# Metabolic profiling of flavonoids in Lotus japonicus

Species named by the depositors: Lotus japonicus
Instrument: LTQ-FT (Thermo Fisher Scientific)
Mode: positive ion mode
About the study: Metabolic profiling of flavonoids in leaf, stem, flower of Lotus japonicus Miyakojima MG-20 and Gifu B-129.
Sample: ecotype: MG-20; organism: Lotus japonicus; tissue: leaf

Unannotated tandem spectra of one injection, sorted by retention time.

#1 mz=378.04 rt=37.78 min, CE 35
m/z	интенсивность
309.99	999
309.24	230
310.98	111
308.08	60

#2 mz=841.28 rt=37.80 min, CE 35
m/z	интенсивность
432.94	999
287.14	967
695.00	54
595.03	28

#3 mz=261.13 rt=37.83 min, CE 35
m/z	интенсивность
261.13	999
98.06	654
243.06	290
242.16	246
219.08	168
140.07	153
204.38	108
244.09	107
214.08	95
215.21	82
100.14	73
220.17	72
231.67	70
217.11	67

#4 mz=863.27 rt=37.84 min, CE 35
m/z	интенсивность
717.17	999
718.19	359
431.18	211
719.16	62
432.23	44

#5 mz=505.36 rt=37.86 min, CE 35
m/z	интенсивность
486.82	999
468.82	868
238.96	392
459.18	257
221.13	241
271.31	165
450.88	127
438.12	107
338.98	107
469.81	103
373.79	95
460.22	91
454.24	91
320.75	85

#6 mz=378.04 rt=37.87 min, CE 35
m/z	интенсивность
310.00	999
309.21	239
310.92	148
307.98	51

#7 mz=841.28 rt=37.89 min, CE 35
m/z	интенсивность
432.97	999
287.11	982
695.04	63
594.93	22

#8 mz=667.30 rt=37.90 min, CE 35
m/z	интенсивность
510.21	999
635.15	465
631.19	337
511.29	245
636.23	142
632.23	105
452.20	64
650.19	51
617.15	45
607.07	42
649.09	38
478.13	37
599.17	29
453.25	27

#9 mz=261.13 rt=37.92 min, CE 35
m/z	интенсивность
261.12	999
98.15	491
242.22	282
218.98	153
243.24	135
244.19	110
240.10	110
204.25	106
215.06	102
221.07	100
216.18	90
201.03	79
144.12	69
186.14	64

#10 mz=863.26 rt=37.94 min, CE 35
m/z	интенсивность
717.20	999
718.17	334
431.18	228
719.16	41
432.21	37
843.65	32

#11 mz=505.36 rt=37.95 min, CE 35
m/z	интенсивность
271.20	999
486.74	461
468.73	441
459.33	262
487.90	190
239.05	185
469.88	146
329.21	128
486.04	103
221.12	95
458.65	78
460.47	76
424.31	73
496.21	70

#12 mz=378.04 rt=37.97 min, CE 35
m/z	интенсивность
309.95	999
309.10	184
310.92	129
307.96	57

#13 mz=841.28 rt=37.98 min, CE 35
m/z	интенсивность
432.95	999
287.10	933
695.10	105
765.16	102
767.55	73
822.16	72
830.27	72
711.62	68
710.70	57
798.54	48
823.11	47
819.24	46
824.07	46
694.26	41

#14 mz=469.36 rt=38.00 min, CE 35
m/z	интенсивность
450.89	999
235.11	774
451.92	507
452.92	445
304.11	440
425.22	389
423.17	359
428.19	286
460.97	273
297.17	188
424.29	176
459.85	174
268.90	168
427.25	166

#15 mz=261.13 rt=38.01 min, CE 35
m/z	интенсивность
261.18	999
98.10	781
242.05	359
243.09	220
219.02	187
215.09	164
140.08	162
244.25	146
220.13	141
220.97	126
252.77	84
185.93	80
126.19	76
201.13	75

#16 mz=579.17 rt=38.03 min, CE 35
m/z	интенсивность
432.97	999
433.97	101
549.59	94
287.09	73
367.28	64
569.13	56
520.76	49
570.02	47
526.53	43
548.75	40
535.40	36
547.10	20

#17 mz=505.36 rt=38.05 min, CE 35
m/z	интенсивность
271.33	999
459.16	583
488.35	443
463.16	343
487.05	343
486.20	302
495.10	198
479.41	164
431.41	161
329.00	159
401.25	143
496.42	141
469.06	140
460.17	139

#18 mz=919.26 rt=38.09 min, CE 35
m/z	интенсивность
624.84	999
787.03	426
899.08	223
899.99	92
876.08	83
786.38	79
756.25	79
339.08	78
875.36	74
901.34	73
861.67	69
870.92	67
287.07	65
852.24	57

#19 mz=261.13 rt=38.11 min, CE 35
m/z	интенсивность
261.11	999
98.07	694
242.28	312
204.13	190
221.07	173
219.05	161
243.33	148
240.32	122
239.52	92
139.99	89
232.13	86
99.17	80
220.15	75
218.26	68

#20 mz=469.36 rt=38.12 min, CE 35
m/z	интенсивность
451.07	999
235.17	921
453.33	579
452.13	534
425.07	420
424.11	390
427.63	385
423.05	268
429.89	241
405.94	232
428.81	224
307.18	209
421.11	207
460.26	206

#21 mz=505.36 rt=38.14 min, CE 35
m/z	интенсивность
271.27	999
459.18	648
486.06	589
488.32	403
494.73	394
487.20	345
457.83	338
445.16	284
439.46	268
460.09	263
463.00	260
373.54	260
400.97	222
489.21	215

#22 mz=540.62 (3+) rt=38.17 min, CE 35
m/z	интенсивность
736.53	999
491.43	132
737.45	120
509.75	109
680.04	78
526.05	53
525.40	45
497.82	44
582.91	35
481.97	21

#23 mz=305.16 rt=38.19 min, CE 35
m/z	интенсивность
288.99	999
182.11	476
287.18	240
216.82	190
259.27	178
264.95	154
284.15	144
275.87	136
216.05	127
144.96	127
286.16	124
305.31	123
263.86	120
263.15	116

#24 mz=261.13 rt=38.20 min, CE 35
m/z	интенсивность
261.17	999
98.13	611
242.10	382
218.86	298
143.98	192
240.16	156
244.24	135
220.97	122
243.08	118
204.22	77
219.99	76
185.97	65
216.16	62
232.17	61

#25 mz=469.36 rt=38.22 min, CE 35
m/z	интенсивность
452.31	999
235.30	913
425.24	700
427.29	587
451.03	519
453.09	386
423.01	379
424.13	362
297.15	307
380.44	306
429.10	297
373.11	258
454.18	195
428.28	193

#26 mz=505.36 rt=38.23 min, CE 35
m/z	интенсивность
271.30	999
459.15	747
487.06	586
486.18	479
460.14	405
488.17	303
372.90	236
424.88	201
445.03	198
299.68	172
460.98	167
343.01	163
385.08	157
441.40	143

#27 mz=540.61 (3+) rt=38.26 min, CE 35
m/z	интенсивность
736.32	999
737.02	922
491.53	252
509.71	132
497.96	85
526.03	80
737.93	71
525.25	65
679.79	61
680.52	60
582.91	36
626.36	31
456.26	31
529.19	27

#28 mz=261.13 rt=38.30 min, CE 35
m/z	интенсивность
261.12	999
98.13	589
218.87	194
242.22	153
204.14	138
240.25	115
243.08	102
219.96	96
99.12	95
215.15	86
145.13	83
244.03	81
217.13	70
221.01	69

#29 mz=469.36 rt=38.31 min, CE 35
m/z	интенсивность
235.20	999
451.01	944
452.12	719
422.89	682
425.25	466
297.16	380
453.26	361
460.45	314
427.07	286
382.25	276
383.04	262
293.21	256
424.21	249
427.77	240

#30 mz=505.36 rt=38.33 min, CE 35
m/z	интенсивность
271.22	999
487.22	337
459.06	292
495.18	271
486.27	172
342.04	159
488.13	137
372.72	121
407.08	102
460.05	101
438.61	96
342.96	86
399.04	80
460.91	80

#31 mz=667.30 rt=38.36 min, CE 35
m/z	интенсивность
510.15	999
635.16	370
511.21	282
648.10	160
631.18	124
636.22	113
452.19	88
649.14	80
617.14	52
478.12	41
647.41	34
618.12	33
650.20	32
496.06	30

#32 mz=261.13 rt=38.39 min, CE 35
m/z	интенсивность
261.27	999
98.12	888
243.03	302
242.12	202
244.08	200
215.08	189
218.93	181
237.40	137
216.26	125
204.13	121
219.94	120
143.89	118
99.02	98
186.06	93

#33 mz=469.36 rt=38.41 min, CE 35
m/z	интенсивность
451.02	999
452.09	951
307.26	515
423.08	436
293.14	423
460.11	412
406.84	394
429.08	370
235.24	360
380.53	298
425.17	294
412.57	278
457.50	264
297.19	236

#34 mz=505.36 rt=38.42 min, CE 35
m/z	интенсивность
271.34	999
459.00	543
486.95	437
485.97	226
460.16	161
488.32	132
325.11	131
494.99	116
444.20	101
256.28	95
416.34	95
475.14	90
463.59	88
487.72	87

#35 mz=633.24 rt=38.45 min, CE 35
m/z	интенсивность
456.85	999
472.21	474
209.04	387
599.22	356
587.17	293
614.82	243
600.21	211
588.10	209
613.91	199
455.15	196
616.79	195
418.11	178
561.07	154
558.43	150

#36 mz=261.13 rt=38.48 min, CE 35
m/z	интенсивность
261.20	999
98.02	676
242.15	300
243.08	232
244.18	129
218.86	116
214.94	111
204.24	111
220.12	95
186.23	87
221.02	84
140.22	72
226.03	71
217.35	67

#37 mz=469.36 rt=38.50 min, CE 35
m/z	интенсивность
438.16	999
235.25	936
451.20	634
293.24	624
452.16	541
460.34	399
425.20	355
453.21	341
446.39	337
433.13	286
313.41	276
439.14	264
307.21	249
424.30	245

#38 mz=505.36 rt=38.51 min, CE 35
m/z	интенсивность
271.21	999
256.11	999
255.14	627
459.22	405
486.03	298
486.97	284
460.16	189
487.89	175
468.68	170
257.08	161
372.48	95
469.70	92
424.16	89
389.14	86

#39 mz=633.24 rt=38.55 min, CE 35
m/z	интенсивность
456.90	999
587.20	479
615.20	247
599.20	223
209.15	219
614.09	185
588.29	168
560.82	131
616.31	125
438.86	123
617.27	120
613.06	117
487.02	103
589.21	99

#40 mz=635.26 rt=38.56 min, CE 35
m/z	интенсивность
458.96	999
458.07	248
211.21	239
617.14	130
456.85	88
616.09	88
423.08	87
589.08	78
440.93	73
615.26	53
397.25	51
355.11	41
210.27	40
493.86	40

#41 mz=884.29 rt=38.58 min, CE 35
m/z	интенсивность
451.93	999
433.14	278
272.10	218
287.13	198
289.76	174
594.86	87
844.99	83
841.61	71
842.78	67
865.26	63
602.22	56
603.10	53
864.20	48
866.33	46

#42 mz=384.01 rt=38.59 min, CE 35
m/z	интенсивность
339.94	999
313.94	631
268.11	543
314.96	459
298.89	423
355.87	174
342.87	126
281.09	38
342.02	34
316.76	27
285.67	27

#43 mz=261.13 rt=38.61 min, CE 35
m/z	интенсивность
261.27	999
98.02	879
242.05	391
218.93	261
204.29	199
217.16	136
220.91	134
244.06	114
215.03	114
98.97	110
239.69	88
243.10	85
185.36	70
220.11	69

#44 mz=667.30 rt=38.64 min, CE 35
m/z	интенсивность
635.22	999
510.13	796
636.27	330
511.17	208
452.19	142
478.07	121
495.92	104
631.14	91
617.11	84
453.24	56
649.10	47
591.19	44
599.21	44
607.21	42

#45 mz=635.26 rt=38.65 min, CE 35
m/z	интенсивность
458.90	999
211.17	224
493.36	170
440.77	90
494.23	82
423.23	68
355.01	56
495.15	41
616.73	36
311.16	30
397.28	29
193.02	22

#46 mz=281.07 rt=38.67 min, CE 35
m/z	интенсивность
147.07	999
239.01	191
237.01	189
249.08	139
177.15	59
210.90	46
209.05	39
263.13	35
262.03	33
238.02	32
240.02	24
235.02	23
205.92	22
205.06	20

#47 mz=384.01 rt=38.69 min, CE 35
m/z	интенсивность
339.94	999
268.05	498
298.90	427
314.90	337
355.79	182
313.98	165
342.87	162
281.10	43
340.99	38
316.54	32
285.64	27
365.18	22
341.87	22
269.04	22

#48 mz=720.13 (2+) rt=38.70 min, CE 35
m/z	интенсивность
579.77	999
440.09	286
598.84	155
878.60	96
732.64	67
689.17	36
661.25	32
482.81	25
439.46	22

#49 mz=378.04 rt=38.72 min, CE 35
m/z	интенсивность
310.00	999
309.22	264
311.07	112
308.01	55

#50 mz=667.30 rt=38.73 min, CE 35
m/z	интенсивность
635.21	999
510.10	730
636.22	301
511.20	193
452.20	159
478.02	114
496.06	88
617.16	77
631.14	67
618.28	49
479.03	42
599.24	40
649.10	40
607.07	39

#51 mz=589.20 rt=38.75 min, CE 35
m/z	интенсивность
559.06	999
323.13	329
311.16	271
541.04	240
523.05	213
401.15	103
505.07	93
335.18	68
560.15	64
347.21	60
419.14	53
365.10	49
377.24	43
341.00	43

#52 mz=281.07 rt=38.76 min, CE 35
m/z	интенсивность
147.06	999
237.00	182
239.01	156
249.02	136
211.04	39
237.96	38
177.16	37
240.06	35
246.15	34
265.11	29
209.13	28
263.11	24
235.09	24
206.04	23

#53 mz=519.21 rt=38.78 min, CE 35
m/z	интенсивность
343.08	999
501.08	638
325.13	471
251.11	173
483.22	106
233.17	77
427.17	69
367.05	54
215.07	48
307.24	48
209.19	35
271.14	30
465.18	29
408.95	27

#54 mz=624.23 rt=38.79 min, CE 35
m/z	интенсивность
588.80	999
559.03	668
506.69	407
360.98	188
541.08	148
589.96	105
522.98	103
311.18	92
507.72	87
560.13	70
458.76	66
323.28	55
478.68	43
558.42	40

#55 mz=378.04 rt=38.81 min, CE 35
m/z	интенсивность
309.93	999
309.11	204
310.91	146
307.93	56

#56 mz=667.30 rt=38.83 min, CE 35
m/z	интенсивность
635.19	999
510.09	815
636.34	346
511.10	230
452.17	159
478.08	104
617.21	94
496.07	83
631.06	60
599.15	53
607.14	47
649.19	45
618.15	40
591.14	40

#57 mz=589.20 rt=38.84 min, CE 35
m/z	интенсивность
559.03	999
323.12	321
311.09	286
523.10	258
541.06	257
505.06	105
401.27	90
347.06	66
560.13	64
335.09	61
377.07	53
365.11	49
418.91	44
340.99	44

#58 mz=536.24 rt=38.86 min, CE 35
m/z	интенсивность
518.73	999
342.97	270
501.03	200
325.22	53

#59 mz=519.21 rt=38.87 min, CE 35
m/z	интенсивность
343.01	999
501.06	678
325.16	497
251.00	160
483.15	136
233.17	98
427.12	78
367.15	59
307.14	50
205.21	40
215.08	34
269.14	32
187.14	30
465.22	29

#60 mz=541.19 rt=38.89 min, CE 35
m/z	интенсивность
365.18	999
479.19	256
366.22	149
523.20	144
481.18	115
407.19	92
480.18	64
291.11	59
461.28	41
524.14	33
495.34	30
303.33	30
491.36	28
465.13	27

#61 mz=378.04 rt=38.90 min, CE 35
m/z	интенсивность
309.94	999
309.12	199
310.98	142
307.98	47

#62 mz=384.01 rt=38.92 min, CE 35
m/z	интенсивность
339.93	999
268.05	514
314.92	436
298.85	414
342.79	320
314.02	307
355.70	203
341.01	41
313.35	29
315.98	28
281.06	28
285.69	25
294.13	22

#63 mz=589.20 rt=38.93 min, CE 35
m/z	интенсивность
559.08	999
323.17	306
523.06	269
311.17	257
541.06	219
505.13	122
401.26	89
568.95	82
347.30	67
419.28	66
335.25	58
325.25	43
365.09	42
417.19	39

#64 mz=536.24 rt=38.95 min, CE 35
m/z	интенсивность
518.78	999
501.08	456
343.04	372
325.11	186
518.07	86
483.21	70
407.27	35
427.09	26

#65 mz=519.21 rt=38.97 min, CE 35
m/z	интенсивность
500.99	999
325.19	600
343.00	518
483.16	189
251.03	86
427.04	70
233.06	60
307.18	39
342.37	25
367.33	23

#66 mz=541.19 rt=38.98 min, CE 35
m/z	интенсивность
365.13	999
479.22	329
523.16	177
366.23	167
481.14	131
407.16	124
491.20	88
480.21	82
509.70	63
291.10	61
482.20	58
303.23	54
461.21	53
524.24	46

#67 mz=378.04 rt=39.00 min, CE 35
m/z	интенсивность
310.01	999
309.24	227
311.05	138
308.08	72

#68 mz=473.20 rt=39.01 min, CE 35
m/z	интенсивность
225.05	999
207.13	361
455.04	233
437.10	103
179.02	98
166.94	95
454.35	80
149.18	72
436.49	58
147.24	54
249.10	44
315.04	28
189.12	27
428.47	26

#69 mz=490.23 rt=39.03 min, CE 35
m/z	интенсивность
207.09	999
225.15	617
472.92	415
454.88	214
472.25	162
179.10	161
437.12	96
231.00	69
151.26	60
189.18	57
248.97	53
315.15	35
291.13	26
370.59	23

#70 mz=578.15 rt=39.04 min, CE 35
m/z	интенсивность
433.04	999
297.95	863
431.03	350
549.47	334
536.91	320
367.35	318
287.10	268
547.37	264
535.78	219
434.02	159
432.26	150
559.24	132
569.51	124
561.26	116

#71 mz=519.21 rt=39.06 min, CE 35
m/z	интенсивность
501.02	999
325.22	552
343.06	413
483.20	148
426.94	69
251.06	65
233.00	47
268.83	29

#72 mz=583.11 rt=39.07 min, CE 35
m/z	интенсивность
303.05	999
563.07	38
441.63	31
565.10	24
466.40	20

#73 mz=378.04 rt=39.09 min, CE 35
m/z	интенсивность
309.98	999
309.21	237
310.99	143
308.03	57

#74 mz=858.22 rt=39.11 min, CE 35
m/z	интенсивность
577.04	999
840.27	352
825.15	295
837.92	259
575.02	257
695.18	255
575.89	205
838.94	181
694.28	168
677.42	165
759.17	147
841.35	128
834.74	114
598.47	109

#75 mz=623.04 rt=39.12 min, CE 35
m/z	интенсивность
360.98	999
506.59	413
342.96	285
458.74	271
478.70	115
390.84	105
489.01	76
314.93	55
281.10	52
303.13	26

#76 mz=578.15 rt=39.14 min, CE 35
m/z	интенсивность
298.01	999
433.04	276
367.23	105
431.12	105
287.10	77
297.34	72
280.75	65
549.53	54
434.02	44
569.57	40
547.44	40
427.03	38
536.85	32
288.14	27

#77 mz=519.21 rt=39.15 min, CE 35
m/z	интенсивность
501.05	999
325.10	585
342.94	272
483.20	166
427.03	50
251.05	36
269.13	29
233.22	27

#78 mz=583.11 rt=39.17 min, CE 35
m/z	интенсивность
303.07	999
466.95	27
418.86	26
441.67	23
563.08	22

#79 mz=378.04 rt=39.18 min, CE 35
m/z	интенсивность
309.99	999
309.23	252
310.98	121
308.03	61

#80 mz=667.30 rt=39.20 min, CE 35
m/z	интенсивность
635.17	999
636.27	332
452.17	99
510.16	97
617.19	49
453.25	37
496.08	34
591.13	28
511.25	28
478.13	25

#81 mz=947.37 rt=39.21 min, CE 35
m/z	интенсивность
666.99	999
786.33	337
665.79	317
722.44	285
927.21	253
925.00	248
664.88	241
749.52	236
550.92	177
905.62	177
928.06	170
549.46	162
754.23	146
904.75	144

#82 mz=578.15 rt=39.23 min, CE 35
m/z	интенсивность
432.99	999
298.04	594
367.35	402
549.47	346
287.13	243
434.00	181
547.40	171
431.05	170
550.50	99
569.59	98
570.72	74
431.97	61
520.89	60
280.50	55

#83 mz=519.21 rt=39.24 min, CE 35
m/z	интенсивность
501.05	999
325.14	492
342.96	304
483.21	166
503.07	91
251.04	57
445.74	43
502.11	43
426.79	42
269.16	37
281.08	37
403.13	35
373.22	31
499.05	29

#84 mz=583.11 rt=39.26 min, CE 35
m/z	интенсивность
303.05	999
418.84	42
467.07	40
466.46	40
573.55	39
553.63	38
320.15	30
304.14	27
563.07	25
565.19	23
441.31	22
554.36	20

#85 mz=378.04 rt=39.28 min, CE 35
m/z	интенсивность
309.99	999
309.25	241
310.98	140
308.05	48

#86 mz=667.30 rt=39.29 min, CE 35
m/z	интенсивность
635.17	999
636.20	323
510.15	117
452.18	102
617.18	52
495.90	44
453.31	32
591.15	30
618.30	23
511.14	23
478.10	21

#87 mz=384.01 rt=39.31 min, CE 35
m/z	интенсивность
342.89	999
314.00	293
314.95	119
313.38	45
340.09	23
341.79	23

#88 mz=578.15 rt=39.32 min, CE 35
m/z	интенсивность
432.97	999
549.59	591
367.37	407
569.46	341
431.16	305
548.83	279
287.08	268
547.27	173
434.04	115
416.62	102
520.83	98
558.25	78
457.25	67
559.19	63

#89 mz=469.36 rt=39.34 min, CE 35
m/z	интенсивность
353.07	999
235.25	868
425.13	556
452.99	414
451.71	404
454.14	354
450.87	309
427.07	253
306.02	234
354.08	233
409.14	227
449.80	208
424.17	192
433.23	179

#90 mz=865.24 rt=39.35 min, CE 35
m/z	интенсивность
852.60	999
850.49	932
848.75	494
711.06	330
846.29	268
847.06	264
835.86	260
845.02	249
833.78	194
775.19	193
851.64	175
645.60	161
806.02	154
657.48	154

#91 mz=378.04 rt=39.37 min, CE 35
m/z	интенсивность
309.99	999
309.24	242
310.96	117
308.03	50
